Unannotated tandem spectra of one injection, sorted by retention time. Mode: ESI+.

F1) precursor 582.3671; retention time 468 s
80.9492/7
87.0418/11
105.0281/4
193.1040/5
226.9460/6
228.8858/5
346.2217/6
365.1323/7
417.2550/5
446.8979/5
515.8187/5
559.3509/4
579.2089/5
579.3629/9
579.9021/6
580.2346/5
580.3677/6
582.3701/100

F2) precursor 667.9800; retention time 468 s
117.0925/43
127.1466/18
215.1452/100
255.1640/35
273.1841/38
302.7325/19
337.1001/28
542.8372/22
585.4355/20
635.0117/23
659.4660/22
659.9467/18
661.4677/25
661.9147/18
662.8068/22
665.4288/35
666.0222/20
667.9708/67

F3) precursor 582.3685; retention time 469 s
87.0445/19
199.1384/3
200.1208/6
203.1234/3
211.1427/4
226.9561/4
247.0917/3
258.1821/4
341.1971/5
450.9507/3
511.3976/3
552.1541/3
559.3586/5
559.8587/4
565.4648/3
579.8882/8
580.3912/5
582.3698/100

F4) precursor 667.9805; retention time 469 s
87.0451/39
99.0811/33
117.0895/39
175.1310/29
186.1226/35
226.9497/29
233.1813/39
331.2189/44
365.1474/48
389.2436/37
440.9738/24
505.3592/42
563.3849/25
600.9483/28
665.4343/84
665.9830/31
666.4240/50
667.9868/100

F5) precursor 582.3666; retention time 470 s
87.0453/11
184.8902/3
200.1204/2
229.1451/3
258.1574/2
261.1740/2
337.1045/4
406.7283/2
443.3125/2
481.3850/2
511.3206/3
546.2677/2
559.3682/3
579.3612/5
579.8901/6
580.3896/7
580.6721/2
582.3685/100

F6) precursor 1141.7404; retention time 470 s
226.9499/8
396.8519/5
499.5540/5
546.9863/5
629.7621/6
971.4700/5
1084.7135/6
1095.7523/8
1095.8032/7
1097.7061/7
1105.2527/6
1125.5592/8
1126.0178/5
1130.0652/6
1137.7780/8
1139.0895/6
1139.6580/5
1141.7473/100

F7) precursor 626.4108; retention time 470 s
124.0559/8
125.8844/8
223.0650/9
226.9518/11
230.9650/8
261.1640/18
296.9462/8
337.1024/8
394.9762/8
457.3409/9
560.3336/10
586.1165/12
603.4125/12
615.4271/8
623.3632/11
624.4293/12
624.6365/12
626.4131/100

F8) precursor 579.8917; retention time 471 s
85.1011/41
87.0434/96
90.9802/37
203.1279/67
257.1469/37
264.9218/34
309.2016/49
371.1840/36
410.9666/40
457.2796/34
468.9082/38
494.2872/34
512.3228/100
515.4154/34
515.7994/49
539.5438/69
574.5237/73
575.3572/48

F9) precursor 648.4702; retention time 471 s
99.0803/3
108.0835/7
121.1047/3
175.1355/8
185.0940/4
204.1487/6
205.1551/3
226.9485/5
252.8743/4
300.6770/3
317.0749/3
336.9180/3
337.1034/100
338.1066/16
349.2516/3
645.4256/4
645.4830/9
646.9210/4

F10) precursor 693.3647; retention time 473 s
135.1181/8
158.1284/7
158.9659/14
167.1102/10
216.0709/8
226.9528/7
420.8819/16
422.8752/12
431.8744/10
453.2095/7
631.8387/8
643.5490/7
662.9026/7
689.4380/7
689.5170/14
690.5078/16
691.4695/22
693.3599/100

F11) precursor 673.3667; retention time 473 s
226.9520/4
407.1966/3
669.4550/5
669.9559/11
670.3848/7
670.4551/100
670.8957/4
670.9591/69
671.4626/31
673.3757/13

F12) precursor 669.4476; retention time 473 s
81.0330/20
99.0881/10
117.0914/18
119.0014/9
157.0994/17
184.8858/11
233.1756/14
245.1621/10
273.1794/9
365.1376/26
366.1375/9
543.2416/14
617.2964/10
622.4207/11
623.4136/9
666.9836/10
667.4051/10
669.4480/100

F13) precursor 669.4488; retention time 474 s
89.0653/9
175.1338/12
222.1225/8
311.2965/15
325.2088/10
333.3161/9
355.1107/8
365.1320/10
578.2656/8
634.4402/10
634.8019/9
653.8440/12
655.8395/10
659.4606/17
666.4315/9
666.9666/11
667.4725/8
669.4515/100

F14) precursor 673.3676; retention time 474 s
226.9495/4
337.0945/3
352.1472/3
389.2203/3
407.2054/4
408.2066/4
486.3139/2
547.4201/3
551.2158/3
669.4522/9
669.9525/28
670.3259/3
670.3948/6
670.4572/82
670.9612/100
671.2594/3
671.4590/42
673.3666/31

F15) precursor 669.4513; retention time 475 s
101.0924/9
157.1307/10
177.2125/8
272.1750/10
325.2002/9
365.1303/12
366.1437/12
407.1956/14
430.9282/7
447.2881/10
487.3091/8
514.8106/8
571.3046/8
613.5535/7
639.3021/8
667.4056/9
667.4466/8
669.4510/100

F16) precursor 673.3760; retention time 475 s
226.9514/6
268.9402/4
283.2369/4
337.0019/4
337.0996/5
337.1597/4
339.1582/5
389.2377/5
431.3420/4
488.8875/4
500.0379/5
617.3255/9
669.4875/10
669.8121/4
669.9534/53
670.4560/100
670.9586/81
671.4620/34

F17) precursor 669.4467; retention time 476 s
184.8868/10
226.9506/16
243.1566/9
298.9722/7
313.2032/12
331.7173/9
353.0917/11
365.1392/11
407.2203/13
430.9116/10
582.0090/7
618.7103/10
630.5155/7
666.9124/10
667.0921/13
667.3903/9
667.4684/19
669.4446/100

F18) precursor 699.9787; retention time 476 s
116.0828/8
200.9489/8
218.9218/7
226.9509/31
252.8785/8
253.0962/7
295.0867/6
337.1083/14
338.1062/15
430.9121/8
684.3439/7
695.2678/6
696.1083/6
697.0012/9
697.4332/8
697.5103/10
698.4715/6
699.9789/100

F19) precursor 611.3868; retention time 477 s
87.0447/26
99.0830/11
164.9288/9
175.1329/11
200.1271/7
200.9466/13
218.0807/6
325.2117/8
392.9254/6
473.2860/6
582.2937/6
608.4666/7
608.7004/8
608.8936/7
609.3217/8
609.4152/10
609.7560/11
611.3898/100

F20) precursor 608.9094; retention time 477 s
87.0429/51
101.0677/60
128.9566/67
200.1197/100
222.1396/51
226.8719/51
226.9506/51
262.8597/51
315.1652/45
336.9215/47
337.9413/49
404.9260/51
472.9005/93
547.7828/67
588.3756/87
605.3577/65
606.4788/51
607.3400/85

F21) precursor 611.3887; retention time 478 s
87.0454/8
158.9730/3
183.1050/2
200.1193/3
200.9473/3
258.1625/3
279.2041/2
287.1806/2
473.2886/2
588.3835/2
588.8859/3
589.3614/2
608.2432/3
608.3709/2
608.9103/11
609.3323/3
609.4069/8
611.3909/100

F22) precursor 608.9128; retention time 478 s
81.0346/27
87.0442/100
90.9795/12
145.0838/15
158.9624/14
164.9298/34
200.9508/13
226.9507/19
229.1453/16
293.1486/14
429.2769/13
588.8751/13
589.9185/12
605.4163/14
605.4409/16
607.3198/12
607.3986/16
608.9072/44

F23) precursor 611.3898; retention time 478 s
87.0438/13
200.1256/4
200.9516/6
203.1301/3
226.9511/3
283.2654/2
346.7270/3
404.9163/2
507.2607/2
588.3864/6
588.8887/4
591.3568/2
608.3978/2
608.9147/13
609.0488/2
609.3514/4
609.4169/8
611.3896/100

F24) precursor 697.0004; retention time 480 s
117.0895/100
118.0937/32
122.0563/34
158.9641/52
186.1182/44
186.9111/29
226.9513/48
233.1708/32
311.2932/48
337.1088/54
338.1102/47
389.2640/27
545.3699/28
679.4552/32
688.5131/39
688.9792/63
689.4815/27
697.0033/60

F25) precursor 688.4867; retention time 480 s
81.0318/16
99.0828/15
117.0920/100
175.1330/38
186.1241/46
206.1383/26
215.1422/29
233.1864/15
234.1720/15
244.1598/17
273.1877/27
313.1955/18
389.2520/27
447.2909/18
531.3901/17
679.4471/16
686.3936/15
688.4924/31

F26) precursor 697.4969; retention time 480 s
117.0909/60
158.9650/37
175.1308/80
184.8913/44
186.1241/76
226.9487/39
233.1750/59
244.1622/50
255.1605/46
273.1941/54
331.2220/61
337.1076/100
616.5283/39
621.4164/40
679.4660/88
688.4901/52
692.1933/37
697.5064/73

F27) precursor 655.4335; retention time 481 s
90.9767/12
139.0733/7
157.1272/9
224.0082/6
227.1282/7
229.1494/6
337.1060/84
337.9194/7
338.1104/40
339.1125/14
341.1894/8
591.0175/6
609.3903/7
617.4136/6
627.4379/9
652.1956/6
653.0761/6
655.4379/100

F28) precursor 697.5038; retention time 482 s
81.0297/29
117.0904/91
158.9608/21
175.1304/36
186.1208/25
215.1410/22
226.9486/55
244.1616/45
331.2007/28
337.1028/35
389.2425/37
505.3492/22
563.3699/29
626.7601/21
688.5003/21
689.4957/24
695.5216/26
697.5056/100

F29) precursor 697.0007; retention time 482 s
117.0917/34
130.8799/29
175.1327/100
186.1310/30
226.9499/67
233.1749/65
302.2111/56
311.2928/53
312.2969/30
337.1092/35
341.2370/31
389.2560/30
505.3299/32
561.3555/35
592.9185/32
652.0858/35
688.9862/29
696.9970/98

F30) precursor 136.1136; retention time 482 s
119.0732/5
121.0884/9
122.0911/3
136.1122/100

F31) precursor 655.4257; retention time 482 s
115.0749/9
129.0479/8
158.9660/11
184.8861/11
267.1859/10
273.1937/7
308.9168/7
314.8586/9
337.1044/78
338.1092/72
339.1142/12
340.1186/12
348.7884/8
652.0682/8
652.4520/8
652.7453/14
653.4622/17
655.4324/100

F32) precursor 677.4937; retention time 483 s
117.0945/15
137.1083/11
175.1335/14
217.1935/5
291.2108/5
309.2391/5
337.0558/7
337.1076/42
338.1043/7
365.1365/100
366.1475/16
425.3141/8
456.8038/5
609.0598/5
613.9144/9
631.4074/5
674.4860/13
675.4547/6

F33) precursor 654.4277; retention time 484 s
87.0438/6
226.9555/3
229.1471/3
232.8816/2
324.3324/2
337.0539/3
337.1034/100
338.1096/30
339.1033/3
385.2016/2
392.9841/2
447.9230/3
651.4613/3
652.0747/5
652.4181/3
654.4327/7

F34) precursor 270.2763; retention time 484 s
83.0853/5
101.0689/6
135.0038/11
184.8873/5
186.0203/4
200.9992/4
217.0071/5
222.8947/6
270.2799/100

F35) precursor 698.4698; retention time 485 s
115.0747/8
175.1325/8
226.9506/20
244.1624/9
252.1218/6
257.1973/7
273.1895/6
350.2273/8
389.2606/8
418.2817/6
448.2807/8
621.4177/8
664.4283/6
688.9879/10
695.4736/9
695.9822/9
696.5013/10
698.4730/100

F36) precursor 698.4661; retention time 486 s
117.0921/8
226.9512/9
257.1425/4
273.1875/5
273.7039/4
313.1995/5
320.1847/4
331.2451/4
337.1045/11
365.1352/4
430.9157/9
503.3360/5
656.9872/4
695.4882/4
695.7408/5
695.9921/8
696.4891/8
698.4753/100

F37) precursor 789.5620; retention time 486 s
117.0924/6
158.9604/9
184.0732/10
186.9139/6
226.9494/7
298.8704/7
337.1219/6
357.1974/6
397.2686/19
398.2773/14
415.2810/13
416.2891/7
744.8601/6
777.7827/7
786.5274/8
787.0219/6
787.5212/10
789.5664/100

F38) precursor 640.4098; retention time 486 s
87.0439/13
149.0628/2
226.9485/3
229.1389/4
325.1978/11
337.1029/8
338.0984/3
365.1353/3
387.3033/2
415.2738/2
567.8533/3
637.1417/3
637.3848/5
637.9300/9
638.0622/2
638.3977/5
638.4391/6
640.4099/100

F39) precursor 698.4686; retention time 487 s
101.1011/5
164.9212/4
226.9542/12
244.1538/5
269.1489/5
314.8563/4
325.7899/4
331.2318/4
337.0995/7
430.9102/6
443.2690/5
509.3797/4
665.9369/4
683.0024/4
695.4601/11
695.5140/6
695.9982/10
698.4725/100

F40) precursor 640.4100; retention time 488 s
87.0438/6
132.0997/2
145.0829/2
158.9664/3
200.1272/2
213.1128/2
229.1476/2
256.1289/2
287.1802/3
319.2210/2
337.1066/4
488.3997/2
588.3770/2
637.3854/6
637.9323/6
638.4326/7
638.8856/2
640.4083/100

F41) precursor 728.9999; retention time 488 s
91.0655/3
137.1093/2
200.9470/3
215.1686/3
365.1422/4
591.1559/3
641.4184/3
647.5471/3
685.4426/3
721.0981/3
724.6064/3
725.6096/11
725.8297/6
726.5179/8
726.6029/3
727.3848/3
727.4443/7
729.0002/100

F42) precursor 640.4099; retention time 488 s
87.0451/12
88.0517/2
200.1186/2
203.1242/2
230.1438/1
258.1730/3
261.1667/3
287.1939/2
337.0965/2
617.4107/2
618.4243/2
619.0531/2
637.3809/3
637.4460/2
637.8647/2
637.9275/10
638.4334/9
640.4097/100

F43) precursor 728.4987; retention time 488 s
117.0911/3
118.0874/2
184.8889/2
200.9534/2
201.1808/2
215.1382/2
331.2304/2
419.3572/2
685.4435/2
724.6027/11
725.4737/3
725.5410/3
725.6151/8
726.0070/2
726.4885/2
726.5482/4
726.6049/3
728.4987/100

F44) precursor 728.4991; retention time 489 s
117.0896/2
175.1334/3
186.1324/2
273.1835/2
313.1893/1
555.9387/1
685.4417/3
718.0213/3
724.4793/1
724.6079/5
724.9663/3
725.1462/1
725.4777/3
725.6131/5
726.0228/7
726.4500/2
726.5187/5
728.5000/100

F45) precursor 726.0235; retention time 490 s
117.0896/43
175.1417/32
244.1456/34
273.1905/43
302.2015/30
447.2939/29
456.8366/24
474.3771/21
505.3409/33
563.4023/24
710.6830/30
718.0067/26
718.5092/22
719.5115/24
723.3880/34
723.6057/76
724.4642/96
726.0171/100

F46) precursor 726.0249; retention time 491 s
117.0885/50
226.9493/20
233.1786/22
302.7083/20
313.2041/27
331.2347/20
447.2948/27
503.3108/19
621.3172/27
623.3297/19
717.9309/19
718.5479/32
723.4092/36
723.4942/25
723.6036/38
724.4080/22
724.4670/95
726.0146/100

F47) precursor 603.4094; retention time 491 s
128.9521/5
158.9678/5
206.1394/5
226.9506/6
264.1767/6
294.8866/4
297.1715/5
337.1091/10
378.8100/4
388.7662/4
567.8980/6
593.9232/5
600.3867/5
600.9382/8
601.4016/10
601.4739/8
601.7285/5
603.4055/100

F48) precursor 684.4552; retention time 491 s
100.1135/7
276.1266/5
366.1625/5
378.8048/5
381.3861/8
382.3846/5
547.0510/5
603.4606/7
645.6190/10
646.6315/15
662.4595/6
664.6515/7
680.9394/5
681.4409/9
681.6656/5
681.9857/9
682.4513/6
684.4554/100

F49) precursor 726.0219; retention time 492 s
81.0290/14
159.1357/14
175.1319/22
186.1243/17
273.1899/26
371.2463/18
389.2486/20
503.3176/24
505.3434/31
561.3819/17
592.8147/21
621.4260/20
679.4575/15
688.9981/19
718.5189/18
723.6008/20
724.4570/47
726.0190/100

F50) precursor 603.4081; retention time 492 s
95.0870/3
99.0674/4
101.0914/3
133.0907/3
260.1242/3
319.1812/3
337.1013/5
428.1530/3
429.9357/4
451.3772/3
535.3758/3
589.3485/3
592.8378/3
600.3718/4
600.9240/4
601.3878/4
601.4630/3
603.4109/100

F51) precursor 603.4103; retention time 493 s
99.0783/3
117.0929/4
128.9546/3
165.0982/3
185.8876/3
226.9539/3
233.1693/3
302.8254/3
323.2354/3
340.8468/4
465.3615/3
535.6793/3
576.4077/4
600.4145/4
601.2463/5
601.3843/5
601.4268/8
603.4080/100

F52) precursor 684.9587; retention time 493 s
173.1238/11
184.8857/10
226.9472/21
246.7634/9
274.1353/10
337.1168/9
423.1647/17
460.8557/12
526.8470/16
617.6096/10
627.3845/10
672.5020/9
681.4548/24
681.9639/17
682.4333/16
682.5109/10
683.4377/52
684.9565/100

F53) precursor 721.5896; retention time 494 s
81.0318/27
99.0790/12
115.0763/8
117.0901/45
118.0938/9
175.1312/24
186.1242/27
215.1406/30
233.1723/12
244.1698/28
255.1499/8
331.2084/13
389.2537/8
445.2709/9
505.3327/15
563.3798/8
679.4711/10
721.5853/100

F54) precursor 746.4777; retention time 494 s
117.0909/15
128.9543/20
133.0842/12
177.0951/11
200.9556/12
226.9556/36
252.1531/11
437.1967/15
608.8829/12
677.4395/12
713.9486/13
742.5512/12
743.5155/13
744.0002/26
744.3029/12
744.5233/53
744.8466/100
746.4816/90

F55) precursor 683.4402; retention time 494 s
90.9770/14
111.0673/15
184.8904/16
221.1319/15
226.9500/15
337.1011/21
338.1088/34
365.1335/27
365.3813/15
366.1350/39
662.0153/14
663.1815/15
680.4440/70
680.9524/56
681.4019/24
681.4510/39
681.9326/39
683.4470/100

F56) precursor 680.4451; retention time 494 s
218.9283/4
226.9450/7
243.1041/5
284.9096/5
320.8743/6
337.1054/61
338.1064/12
365.1376/100
366.1427/23
474.8392/5
541.7980/6
632.4026/5
661.4655/5
677.4027/16
677.4518/12
677.9259/6
678.4310/8
680.4412/21

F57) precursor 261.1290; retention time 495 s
179.1068/5
202.1208/4
259.2873/5
261.1307/100

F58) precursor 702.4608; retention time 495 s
117.0898/15
157.1319/14
158.9649/17
175.1328/18
185.8963/14
226.9521/46
271.0230/16
337.0974/22
365.1401/38
401.3275/16
430.9098/32
669.4352/23
670.4354/15
698.9703/25
699.4737/59
699.9846/69
700.4713/22
702.4509/100

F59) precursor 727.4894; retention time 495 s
115.0750/5
175.1335/6
186.1261/8
226.9468/6
233.1738/6
244.1679/8
337.0993/5
360.2506/6
447.2948/11
717.5019/5
724.3955/9
724.4662/21
724.9603/11
725.0101/13
725.4771/10
725.5573/5
725.9598/6
727.4919/100

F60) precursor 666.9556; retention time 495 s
87.0428/46
90.9781/30
146.0943/77
226.9561/49
228.1307/33
325.2078/47
361.1809/30
362.9271/48
365.1436/35
588.4405/37
599.4305/100
600.4427/96
601.4640/38
621.4266/74
663.4707/48
664.4423/41
665.4050/34
666.9473/81

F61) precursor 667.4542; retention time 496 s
80.9439/18
87.0427/69
90.9762/31
184.8899/19
191.0086/15
200.1270/20
203.1306/18
229.1411/32
337.0944/22
599.4283/100
600.4363/40
621.4178/30
646.4336/25
646.9282/16
647.4382/17
663.4750/20
665.4604/17
667.4539/39

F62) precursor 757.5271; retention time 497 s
158.9576/10
197.1172/10
216.9231/9
226.8781/10
226.9479/28
359.3430/10
423.7524/12
465.2198/10
478.9065/11
488.8727/11
534.6953/13
556.8055/9
725.4615/14
727.4980/19
728.0156/13
754.5181/12
755.5263/20
757.5196/100

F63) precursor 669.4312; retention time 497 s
81.0310/2
87.0443/6
184.8877/2
226.9525/3
229.1458/3
287.1880/2
362.9267/1
527.3660/1
599.4328/5
600.4301/2
621.4117/2
646.4149/1
646.9348/3
648.4401/1
666.9517/11
667.3966/1
667.4510/15
669.4328/100

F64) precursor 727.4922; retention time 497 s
99.0831/5
175.1378/6
185.1194/8
226.9569/6
229.0048/4
252.8744/7
332.2344/5
337.1007/12
388.8863/4
599.4210/7
621.4120/6
679.4528/4
724.4880/8
724.9987/13
725.1269/4
725.4498/14
725.9629/6
727.4944/100

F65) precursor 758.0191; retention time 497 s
158.9635/7
175.1309/10
184.0757/12
215.1475/6
226.9286/7
226.9518/8
252.8728/7
256.8936/8
282.1922/6
365.1319/9
430.9290/7
556.8727/7
727.4836/9
728.4860/8
755.5415/17
756.4224/7
756.4885/29
758.0195/100

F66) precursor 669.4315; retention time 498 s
87.0421/5
88.0449/1
203.1300/2
226.9516/3
229.1421/3
258.1728/2
337.1063/2
345.2353/1
365.1424/2
417.2478/1
427.2126/1
599.4257/3
644.4601/2
666.4521/2
666.9491/8
667.4587/9
667.6468/1
669.4322/100

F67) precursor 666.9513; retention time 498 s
81.0312/37
87.0441/99
117.0937/42
145.0880/21
226.9524/29
227.1211/22
288.1779/23
316.2061/27
416.2583/23
600.4257/26
617.4020/23
632.4254/22
633.4604/27
636.9236/26
646.9247/22
663.4749/22
664.4630/42
666.9506/100

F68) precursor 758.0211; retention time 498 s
118.0967/5
128.9565/4
184.0740/7
200.9526/6
215.2322/4
218.9201/8
226.9509/12
233.1681/5
365.1365/40
366.1437/6
506.3392/4
556.7933/5
727.4677/4
754.0190/4
754.9988/7
755.5422/9
756.5132/4
758.0209/100

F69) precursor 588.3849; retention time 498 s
129.9894/3
145.0859/4
175.9586/3
191.0224/4
206.1373/8
252.8766/8
274.1444/5
289.1400/4
333.2159/4
404.2972/3
428.8884/3
450.7961/3
512.2944/3
557.3698/4
586.2334/3
586.4249/9
586.4620/6
588.3863/100

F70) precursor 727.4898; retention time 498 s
175.1323/8
226.9457/5
233.1721/4
264.1763/4
320.8619/10
337.1044/82
338.1062/21
393.2910/6
413.2758/5
478.3911/4
519.0331/4
596.1523/4
723.9791/4
724.4741/6
724.9993/9
725.4136/7
725.4992/8
727.4899/100

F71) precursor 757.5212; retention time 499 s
117.1040/2
175.1363/2
226.9503/3
284.8553/2
291.3443/2
348.1649/2
365.0750/2
365.1345/28
366.1472/5
418.8122/2
724.9929/2
735.4848/2
746.5229/3
749.0764/2
754.5135/2
755.0386/4
755.5248/3
757.5234/100

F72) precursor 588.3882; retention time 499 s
90.9761/8
124.9337/4
127.1445/5
157.1159/12
182.8918/7
184.8900/17
233.1734/5
252.8816/7
337.1112/7
429.2790/5
451.3757/6
469.2746/5
519.2534/5
565.3762/6
580.5244/7
585.9115/5
586.4272/7
588.3909/100

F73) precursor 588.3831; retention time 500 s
99.0736/6
184.8955/8
194.1268/5
206.1407/5
216.9225/4
264.1829/4
264.9169/4
272.8996/4
337.0993/7
489.3389/5
507.1284/5
526.9982/5
565.3797/6
565.8821/9
566.3387/6
585.4082/6
585.9188/6
588.3864/100

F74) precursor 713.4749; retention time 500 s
81.0316/7
156.1220/6
226.9553/10
242.8474/7
245.1472/8
337.1046/6
418.2759/7
420.8787/6
475.2812/10
488.7781/7
545.3701/6
680.4393/11
690.4669/6
710.4237/12
710.9714/12
711.4238/6
711.4932/13
713.4731/100

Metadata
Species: Homo sapiens
Instrument: maXis
Preparation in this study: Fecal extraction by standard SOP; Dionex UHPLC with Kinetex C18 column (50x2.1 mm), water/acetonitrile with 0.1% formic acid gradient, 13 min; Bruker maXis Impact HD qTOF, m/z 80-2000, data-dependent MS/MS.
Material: feces
Data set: Danone fermentation study
